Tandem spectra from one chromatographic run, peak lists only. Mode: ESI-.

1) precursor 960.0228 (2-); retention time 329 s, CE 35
(960.019 9); (604.264 8); (603.263 11); (442.194 12); (158.925 16); (157.917 13); (128.035 4); (127.051 4);
(96.969 5); (78.959 100)

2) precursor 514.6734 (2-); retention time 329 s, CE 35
(514.670 6); (477.173 10); (443.397 4); (408.012 6); (383.050 6); (382.550 11); (357.089 9); (339.078 10);
(315.522 5); (272.956 6); (211.001 9); (182.662 4); (174.979 5); (158.925 12); (149.989 5); (134.047 45);
(96.969 8); (78.959 100)

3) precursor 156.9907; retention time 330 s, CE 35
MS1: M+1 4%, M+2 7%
(59.014 100)

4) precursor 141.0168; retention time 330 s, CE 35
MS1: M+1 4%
(59.014 100)

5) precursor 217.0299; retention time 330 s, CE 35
(174.992 22); (59.013 100)

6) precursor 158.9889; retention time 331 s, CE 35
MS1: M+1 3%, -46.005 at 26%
(61.018 5); (59.014 100)

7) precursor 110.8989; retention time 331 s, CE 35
(82.093 100); (81.076 87); (66.034 95)

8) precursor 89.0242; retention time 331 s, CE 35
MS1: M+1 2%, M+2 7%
(89.024 100); (76.653 24); (52.481 23)

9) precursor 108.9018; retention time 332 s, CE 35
(91.592 87); (77.038 100); (57.543 81)

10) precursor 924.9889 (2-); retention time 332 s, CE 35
(924.986 24); (857.563 4); (840.552 5); (839.552 7); (603.262 19); (460.205 4); (442.193 12); (207.077 5);
(176.936 5); (158.925 19); (157.917 8); (145.061 4); (128.035 6); (127.051 6); (96.969 5); (88.040 6);
(78.959 100)

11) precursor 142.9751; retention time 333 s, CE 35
(59.014 100)

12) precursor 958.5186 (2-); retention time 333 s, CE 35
(958.518 21); (907.615 6); (603.262 20); (460.205 4); (442.194 15); (225.980 4); (207.077 6); (158.925 17);
(157.917 11); (128.035 5); (127.050 4); (96.969 5); (88.040 6); (78.959 100)

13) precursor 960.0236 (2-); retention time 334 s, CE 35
(908.618 5); (604.266 9); (603.262 11); (443.199 4); (442.194 9); (225.979 4); (176.935 5); (158.925 22);
(157.917 8); (128.035 5); (96.969 5); (92.928 5); (88.040 6); (78.959 100)

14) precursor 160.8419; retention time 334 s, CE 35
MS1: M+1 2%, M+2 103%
(160.842 100); (107.847 24); (101.024 93); (92.119 24); (75.893 24); (59.013 58)

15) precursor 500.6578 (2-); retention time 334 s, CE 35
(922.359 5); (419.046 4); (408.011 7); (382.550 10); (357.089 6); (339.078 13); (320.386 4); (315.022 6);
(272.956 4); (211.001 7); (158.925 6); (134.047 32); (108.901 5); (96.969 5); (78.959 100)

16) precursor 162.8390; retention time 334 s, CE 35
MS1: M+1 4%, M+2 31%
(162.838 100); (128.850 30); (112.219 23); (108.708 22); (102.770 23); (88.728 25); (88.395 21); (54.817 24)

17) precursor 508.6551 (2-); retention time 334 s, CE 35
(987.348 5); (938.355 6); (686.139 12); (554.414 4); (508.654 5); (419.045 6); (408.012 8); (383.050 5);
(382.550 26); (365.850 5); (357.088 12); (339.078 12); (326.063 5); (315.024 7); (229.118 4); (211.001 10);
(180.609 4); (173.555 9); (167.930 4); (158.925 12); (134.047 33); (126.456 5); (124.776 4); (110.899 6);
(108.902 7); (96.969 5); (78.959 100)

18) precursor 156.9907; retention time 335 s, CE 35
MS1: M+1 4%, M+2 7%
(59.014 100)

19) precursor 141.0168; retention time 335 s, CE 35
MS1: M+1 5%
(59.014 100)

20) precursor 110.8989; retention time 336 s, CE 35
(86.008 100); (79.975 86); (53.046 95)

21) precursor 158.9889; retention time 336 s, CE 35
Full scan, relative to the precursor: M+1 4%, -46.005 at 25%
(61.018 5); (59.014 100)

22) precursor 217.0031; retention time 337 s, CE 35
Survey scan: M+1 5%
(217.003 7); (174.992 23); (132.981 4); (59.014 100)

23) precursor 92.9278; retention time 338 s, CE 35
(86.302 54); (70.434 60); (68.899 59); (65.729 64); (65.014 100); (59.122 53); (59.013 83)

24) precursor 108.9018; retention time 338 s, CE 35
(99.076 100); (83.506 96); (81.982 100); (60.819 96); (53.903 88); (52.297 93); (52.287 95)

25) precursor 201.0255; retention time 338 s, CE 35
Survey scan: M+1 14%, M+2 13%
(171.787 8); (99.915 9); (59.014 100); (53.069 9); (50.061 8)

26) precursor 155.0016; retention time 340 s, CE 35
(59.014 100)

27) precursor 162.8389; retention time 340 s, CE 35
(162.839 100); (122.724 40); (108.676 42); (79.251 36); (66.222 40); (65.112 45); (64.556 37); (61.988 51);
(55.641 36)

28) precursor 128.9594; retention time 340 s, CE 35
(125.476 76); (116.744 74); (103.818 100); (72.059 88); (57.401 72); (51.963 71)

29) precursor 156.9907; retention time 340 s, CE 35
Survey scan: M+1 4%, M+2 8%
(59.014 100)

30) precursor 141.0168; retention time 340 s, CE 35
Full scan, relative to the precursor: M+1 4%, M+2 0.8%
(59.014 100)

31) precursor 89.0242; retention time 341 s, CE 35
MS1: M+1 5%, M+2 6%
(89.024 100); (66.254 19); (57.652 19); (50.832 22)

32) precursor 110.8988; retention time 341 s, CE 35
(97.406 81); (94.539 83); (90.496 80); (87.211 78); (64.197 88); (62.438 90); (58.950 100); (58.210 93);
(57.155 81); (55.356 83); (51.393 89); (51.206 89)

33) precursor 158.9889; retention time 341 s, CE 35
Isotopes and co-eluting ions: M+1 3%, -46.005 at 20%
(61.018 5); (59.013 100)

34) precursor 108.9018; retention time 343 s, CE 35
(101.383 88); (97.443 100); (91.805 100); (91.697 87); (77.982 86); (73.161 97); (73.123 86); (71.190 99);
(68.835 93); (53.007 93); (50.466 86)

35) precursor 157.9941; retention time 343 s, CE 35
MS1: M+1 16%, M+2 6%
(60.017 34); (59.014 100)

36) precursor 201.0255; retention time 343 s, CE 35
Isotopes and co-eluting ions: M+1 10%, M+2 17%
(201.026 10); (150.009 16); (150.002 16); (149.988 16); (149.981 10); (59.014 100); (53.075 12); (50.937 10)

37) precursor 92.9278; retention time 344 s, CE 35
(65.998 48); (65.014 100); (64.006 53); (59.013 98)

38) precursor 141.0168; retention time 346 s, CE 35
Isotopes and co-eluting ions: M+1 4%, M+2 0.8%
(59.014 100)

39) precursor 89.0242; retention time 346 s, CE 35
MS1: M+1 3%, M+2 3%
(89.024 100); (80.468 15); (77.247 17); (54.846 15); (53.480 16)

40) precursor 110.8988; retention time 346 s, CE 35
(87.838 90); (58.255 99); (57.652 92); (55.591 90); (54.004 88); (53.976 100); (53.548 93)

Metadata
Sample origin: Vibrio cholerae
Mass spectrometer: Thermo Fusion Orbitrap
This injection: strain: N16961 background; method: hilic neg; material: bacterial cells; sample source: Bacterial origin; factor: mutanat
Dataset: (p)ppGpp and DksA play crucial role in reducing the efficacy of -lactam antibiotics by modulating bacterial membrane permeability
